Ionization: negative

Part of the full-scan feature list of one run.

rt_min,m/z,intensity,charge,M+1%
1.50,1372.022,3.4e2,-,-
1.50,1000.947,2.8e2,-,-
1.50,1364.021,2.7e2,-,-
1.50,911.022,2.3e2,-,-
1.50,925.978,2.1e2,-,-
1.50,437.798,1.9e2,-,-
1.50,421.007,1.8e2,-,-
1.50,923.987,1.6e2,-,-
1.50,919.994,1.5e2,-,-
1.50,290.976,1.2e2,-,-
1.50,178.011,1.1e2,-,-
1.50,438.803,1.1e2,-,-
1.50,436.793,9.4e1,-,-
1.50,439.394,9.3e1,-,-
1.50,651.949,8.5e1,-,-
1.50,1200.236,7.9e1,-,-
1.50,625.844,7.8e1,-,-
1.50,259.004,7.5e1,-,-
1.50,649.951,7.2e1,-,-
1.50,627.845,6.4e1,-,-
1.50,440.253,5.9e1,-,-
1.50,1034.899,5.3e1,-,-
1.50,629.838,4.7e1,-,-
1.50,661.877,4.6e1,-,-
1.51,438.028,2.7e3,-,-
1.51,932.977,2.8e2,-,-
1.51,530.953,1.5e2,1,26
1.51,1074.877,1.0e2,-,-
1.51,1076.873,8.7e1,1,48
1.51,359.929,4.9e1,-,-
1.53,491.950,3.1e2,1,18
1.53,639.864,1.2e2,-,-
1.53,641.866,9.4e1,-,-
1.53,637.836,6.8e1,-,-
1.53,539.951,6.5e1,-,-
1.53,534.943,5.9e1,-,-
1.56,302.782,6.2e1,-,-
1.58,607.951,1.1e2,-,-
1.60,128.031,5.7e1,-,-
1.60,256.886,5.0e1,-,-
1.62,114.999,1.4e2,-,-
1.62,432.814,6.4e1,-,-
1.62,305.777,5.7e1,-,-
1.62,259.885,5.3e1,-,-
1.62,242.870,4.7e1,-,-
1.63,402.934,4.0e2,1,15
1.63,690.868,2.1e2,-,-
1.63,162.887,1.9e2,-,-
1.63,692.863,1.6e2,-,-
1.63,631.156,1.1e2,-,-
1.63,574.856,1.0e2,-,-
1.63,242.936,9.8e1,-,-
1.63,258.886,8.7e1,-,-
1.63,257.887,8.0e1,-,-
1.63,254.888,7.5e1,-,-
1.63,400.932,7.0e1,-,-
1.63,170.915,6.9e1,-,-
1.63,430.813,6.7e1,-,-
1.63,154.960,6.7e1,-,-
1.63,572.859,6.5e1,-,-
1.63,428.817,6.3e1,-,-
1.63,445.928,6.2e1,-,-
1.63,198.947,4.9e1,-,-
1.63,196.946,4.5e1,-,-
1.65,156.889,1.1e2,-,-
1.65,576.854,7.5e1,-,-
1.65,284.924,5.9e1,-,-
1.65,414.860,5.6e1,-,-
1.65,250.935,5.3e1,-,-
1.65,246.932,5.3e1,-,-
1.65,429.814,5.2e1,-,-
1.65,416.856,4.3e1,-,-
1.70,308.776,5.6e1,-,-
1.72,306.774,5.5e1,-,-
1.77,302.777,6.6e1,-,-
1.80,436.027,7.0e2,1,18
1.84,763.192,2.2e3,1,38
1.84,891.072,1.3e2,-,-
1.84,893.074,6.3e1,-,-
1.85,631.153,3.4e2,1,30
1.85,117.014,1.7e2,-,-
1.85,598.078,5.9e1,-,-
1.85,667.044,5.8e1,-,-
1.85,890.084,5.7e1,-,-
1.85,250.939,4.8e1,-,-
1.87,513.131,4.2e2,1,23
1.87,611.127,1.4e2,-,-
1.87,159.888,1.3e2,-,-
1.87,287.948,1.2e2,-,-
1.87,246.849,5.0e1,-,-
1.87,244.852,4.4e1,-,-
1.94,763.193,2.0e3,1,33
1.94,645.170,1.4e3,1,31
1.94,773.052,1.4e2,-,-
1.94,771.052,1.1e2,-,-
1.94,767.046,9.4e1,-,-
1.94,887.066,6.4e1,-,-
1.96,450.039,2.4e3,-,-
1.96,895.230,4.9e1,-,-
1.97,451.050,9.1e2,-,-
1.97,452.041,8.5e2,-,-
1.97,386.047,1.5e2,-,-
1.97,544.966,5.2e1,-,-
1.97,573.922,5.0e1,-,-
1.97,1007.237,4.8e1,-,-
1.99,647.182,5.9e2,1,28
2.02,685.164,3.0e2,-,-
2.02,130.083,7.6e1,-,-
2.06,645.169,1.1e3,1,27
2.07,308.772,4.8e1,-,-
2.11,305.779,4.9e1,-,-
2.11,307.774,4.9e1,-,-
2.11,300.783,4.4e1,-,-
2.13,777.208,1.3e2,-,-
2.19,305.774,5.5e1,-,-
2.24,777.205,1.2e2,-,-
2.28,304.776,7.3e1,-,-
2.36,300.778,4.6e1,-,-
2.55,463.035,4.4e2,-,-
2.55,477.014,2.5e2,-,-
2.55,479.020,1.8e2,-,-
2.69,727.174,7.8e1,-,-
2.69,303.775,4.9e1,-,-
2.69,307.779,4.3e1,-,-
2.70,310.779,4.4e1,-,-
2.72,302.778,6.9e1,-,-
2.72,308.775,5.4e1,-,-
2.72,146.895,4.7e1,-,-
2.75,306.778,6.0e1,-,-
2.75,307.774,5.3e1,-,-
2.75,300.779,5.1e1,-,-
2.82,480.075,2.2e3,-,-
2.84,299.069,1.1e2,-,-
2.92,727.174,4.6e2,-,-
2.94,248.931,5.4e1,-,-
3.06,303.779,4.6e1,-,-
3.08,420.033,1.3e3,-,-
3.09,436.028,2.6e2,-,-
3.11,323.124,3.5e2,-,-
3.11,248.933,4.4e1,-,-
3.20,305.777,6.1e1,-,-
3.33,548.015,4.2e2,-,-
3.33,598.011,5.2e1,-,-
3.35,493.092,2.2e4,-,-
3.35,492.623,3.9e3,-,-
3.35,619.972,9.4e2,-,-
3.35,428.093,8.4e2,1,23
3.35,985.193,8.3e2,-,-
3.35,618.973,5.1e2,-,-
3.35,621.974,5.0e2,-,-
3.35,1045.107,4.6e2,-,-
3.35,493.752,4.4e2,-,-
3.35,615.974,3.8e2,-,-
3.35,122.964,1.7e2,-,-
3.35,595.018,8.4e1,-,-
3.35,415.986,6.2e1,-,-
3.37,448.047,9.3e2,-,-
3.37,495.094,7.2e2,-,-
3.37,449.043,6.0e2,-,-
3.37,451.038,1.7e2,-,-
3.42,771.182,8.5e1,-,-
3.42,302.775,6.8e1,-,-
3.47,306.776,5.8e1,-,-
3.49,307.774,4.6e1,-,-
3.52,755.184,1.6e4,1,39
3.52,811.104,1.0e3,1,38
3.52,883.066,7.2e2,1,38
3.52,881.068,5.9e2,1,75
3.52,880.067,5.4e2,-,-
3.52,857.111,5.1e2,-,-
3.52,877.065,3.9e2,-,-
3.52,850.103,3.0e2,-,-
3.52,859.105,2.9e2,-,-
3.52,854.107,2.5e2,-,-
3.52,753.167,1.6e2,-,-
3.52,897.068,1.4e2,-,-
3.52,754.179,1.4e2,-,-
3.52,855.099,1.3e2,-,-
3.52,953.002,9.7e1,-,-
3.52,1024.955,9.5e1,-,-
3.52,960.015,9.5e1,-,-
3.52,952.009,8.5e1,-,-
3.52,861.099,8.3e1,-,-
3.52,848.089,5.2e1,-,-
3.54,957.015,1.0e2,-,-
3.57,609.130,1.5e3,-,-
3.57,711.052,1.7e2,-,-
3.59,305.776,5.3e1,-,-
3.61,304.775,7.2e1,-,-
3.61,308.777,5.0e1,-,-
3.62,302.781,6.7e1,-,-
3.64,639.139,2.1e2,-,-
3.66,303.775,4.2e1,-,-
3.69,1006.963,1.2e2,1,66
3.71,739.848,2.5e3,-,-
3.71,885.087,2.0e3,1,36
3.71,883.087,1.6e3,-,-
3.71,882.086,1.4e3,-,-
3.71,879.086,1.0e3,1,38
3.71,775.173,8.8e2,-,-
3.71,795.114,8.6e2,1,39
3.71,867.075,8.4e2,-,-
3.71,739.612,7.5e2,-,-
3.71,593.134,6.9e2,1,29
3.71,865.076,6.5e2,1,75
3.71,842.125,6.3e2,-,-
3.71,864.076,5.9e2,-,-
3.71,834.119,4.3e2,1,53
3.71,861.078,3.9e2,-,-
3.71,869.081,3.9e2,1,45
3.71,844.122,3.3e2,-,-
3.71,838.121,2.5e2,-,-
3.71,1133.289,1.9e2,-,-
3.71,837.151,1.8e2,-,-
3.71,903.089,1.4e2,-,-
3.71,778.175,1.3e2,-,-
3.71,831.099,1.2e2,1,75
3.71,755.195,1.2e2,-,-
3.71,1011.966,9.4e1,1,84
3.71,905.103,9.0e1,-,-
3.71,939.014,8.3e1,-,-
3.71,949.037,7.7e1,-,-
3.72,739.189,7.8e4,1,38
3.72,943.042,3.0e2,1,47
3.72,839.118,2.9e2,1,51
3.72,792.110,1.5e2,1,79
3.72,899.072,9.3e1,-,-
3.72,990.965,9.0e1,1,88
3.72,948.046,8.0e1,-,-
3.72,968.995,6.9e1,-,-
3.72,984.014,6.2e1,-,-
3.72,967.997,5.5e1,-,-
3.78,771.186,7.9e1,-,-
3.79,385.100,1.2e3,1,23
3.79,205.043,4.0e2,-,-
3.79,769.202,3.0e2,-,-
3.81,240.861,4.5e1,-,-
3.83,304.777,6.4e1,-,-
3.84,593.134,8.2e2,-,-
3.84,306.774,5.5e1,-,-
3.86,231.061,5.2e2,-,-
3.86,755.178,8.7e1,1,51
3.86,305.777,6.1e1,-,-
3.89,308.777,5.3e1,-,-
3.95,711.054,1.6e3,1,33
3.95,693.095,7.0e2,-,-
3.95,753.020,6.4e2,1,59
3.95,737.011,5.2e2,1,36
3.95,752.024,4.9e2,-,-
3.95,607.112,4.4e2,1,56
3.95,751.022,4.3e2,-,-
3.95,757.020,4.1e2,-,-
3.95,756.022,3.1e2,-,-
3.95,736.011,2.9e2,-,-
3.95,812.967,2.9e2,-,-
3.95,709.056,2.4e2,-,-
3.95,704.052,2.1e2,1,50
3.95,834.991,2.1e2,-,-
3.95,814.966,2.0e2,-,-
3.95,810.947,1.9e2,1,58
3.95,809.947,1.4e2,-,-
3.95,879.895,1.3e2,-,-
3.95,880.898,1.2e2,-,-
3.95,625.133,1.0e2,-,-
3.95,771.011,9.8e1,-,-
3.95,781.018,9.4e1,-,-
3.95,877.898,9.1e1,-,-
3.95,385.108,8.6e1,-,-
3.95,806.942,8.6e1,-,-
3.95,804.939,8.2e1,-,-
3.95,780.017,7.9e1,-,-
3.95,779.019,6.2e1,-,-
3.95,662.044,6.2e1,-,-
3.96,609.130,2.8e4,1,32
3.96,1219.274,1.6e4,-,-
3.96,808.949,1.3e2,-,-
3.98,431.182,5.9e1,-,-
4.05,721.027,1.5e2,-,-
4.05,756.011,6.4e1,-,-
4.05,802.951,6.2e1,-,-
4.06,625.124,4.6e3,1,37
4.06,579.118,2.8e3,1,33
4.06,681.042,9.9e2,1,29
4.06,751.001,3.1e2,-,-
4.06,752.004,2.6e2,-,-
4.06,782.965,2.5e2,1,36
4.06,755.184,2.2e2,1,44
4.06,747.006,2.1e2,1,33
4.06,724.022,2.1e2,-,-
4.06,623.113,1.8e2,-,-
4.06,719.010,1.3e2,-,-
4.06,679.041,1.1e2,1,34
4.06,685.037,9.5e1,-,-
4.06,769.005,7.3e1,-,-
4.06,808.932,7.1e1,-,-
4.06,828.946,5.8e1,-,-
4.06,804.969,4.8e1,-,-
4.13,785.189,6.8e1,-,-
4.13,306.778,5.5e1,-,-
4.15,709.178,2.5e2,-,-
4.15,302.777,6.2e1,-,-
4.15,305.777,5.4e1,-,-
4.23,595.155,2.1e3,1,24
4.23,593.885,1.5e3,-,-
4.23,593.727,1.4e3,-,-
4.23,739.025,1.1e3,1,34
4.23,737.025,8.9e2,1,74
4.23,736.026,8.0e2,-,-
4.23,741.045,7.8e2,-,-
4.23,733.027,5.9e2,-,-
4.23,402.078,4.0e2,-,-
4.23,593.516,4.0e2,-,-
4.23,1837.349,3.8e2,-,-
4.23,1289.208,2.4e2,-,-
4.23,1840.350,2.3e2,-,-
4.23,688.057,1.9e2,-,-
4.23,842.968,1.7e2,-,-
4.23,595.886,1.6e2,-,-
4.23,840.948,1.1e2,-,-
4.23,699.052,1.1e2,-,-
4.23,642.052,9.6e1,-,-
4.23,837.959,8.6e1,-,-
4.23,834.946,7.8e1,-,-
4.23,1243.689,6.0e1,-,-
4.25,593.134,3.5e4,1,35
4.25,1243.201,5.4e2,1,65
4.25,735.030,4.4e2,-,-
4.25,693.062,2.3e2,-,-
4.25,1781.433,2.1e2,-,-
4.25,594.701,1.7e2,-,-
4.25,862.906,1.3e2,-,-
4.25,865.913,9.5e1,-,-
4.25,858.913,7.3e1,-,-
4.25,1215.234,5.4e1,-,-
4.25,942.877,4.4e1,-,-
4.27,1187.291,5.4e3,1,63
4.27,695.061,1.6e3,1,32
4.27,563.123,4.5e2,-,-
4.27,721.020,4.2e2,-,-
4.27,1315.166,4.2e2,1,57
4.27,1313.165,3.4e2,1,79
4.27,734.044,3.4e2,-,-
4.27,692.057,2.4e2,-,-
4.27,720.018,2.2e2,-,-
4.27,800.983,1.8e2,-,-
4.27,1241.206,1.7e2,1,71
4.27,818.994,1.7e2,-,-
4.27,816.999,1.6e2,-,-
4.27,792.952,1.5e2,-,-
4.27,592.129,1.3e2,-,-
4.27,793.962,1.2e2,-,-
4.27,860.909,1.2e2,1,69
4.27,797.984,1.1e2,-,-
4.27,799.979,1.1e2,-,-
4.27,685.033,1.0e2,-,-
4.27,802.980,8.6e1,-,-
4.27,597.552,8.3e1,-,-
4.27,807.992,5.6e1,-,-
4.27,809.982,4.3e1,-,-
4.29,1217.295,2.6e3,1,64
4.29,677.102,8.1e2,1,33
4.29,766.030,3.9e2,-,-
4.29,1274.218,2.7e2,-,-
4.29,445.066,1.6e2,-,-
4.29,819.989,1.4e2,1,81
4.29,607.122,1.3e2,1,50
4.30,1248.312,3.5e3,-,-
4.30,625.161,1.8e3,-,-
4.30,771.064,1.2e3,1,37
4.30,769.036,1.2e3,1,32
4.30,767.034,9.4e2,1,76
4.30,725.072,5.8e2,1,32
4.30,763.038,5.0e2,-,-
4.30,661.122,9.9e1,-,-
4.30,680.081,7.8e1,-,-
4.30,673.073,6.9e1,-,-
4.32,623.144,3.5e4,-,-
4.32,828.995,1.7e2,1,43
4.32,892.918,1.1e2,-,-
4.32,869.957,9.0e1,-,-
4.32,890.912,7.7e1,-,-
4.34,749.021,3.8e2,1,34
4.34,754.019,3.6e2,-,-
4.34,737.011,3.5e2,-,-
4.34,735.015,2.8e2,-,-
4.34,739.191,2.4e2,-,-
4.34,733.013,1.5e2,-,-
4.34,813.970,1.4e2,-,-
4.34,878.907,1.0e2,-,-
4.34,881.903,7.5e1,-,-
4.35,609.127,1.7e4,-,-
4.35,610.138,3.4e3,1,31
4.35,665.049,9.0e2,1,31
4.35,755.018,6.5e2,-,-
4.35,711.056,4.8e2,1,28
4.35,757.024,2.7e2,-,-
4.35,734.012,2.6e2,-,-
4.35,814.969,2.5e2,1,40
4.35,671.086,2.0e2,-,-
4.35,669.057,1.1e2,-,-
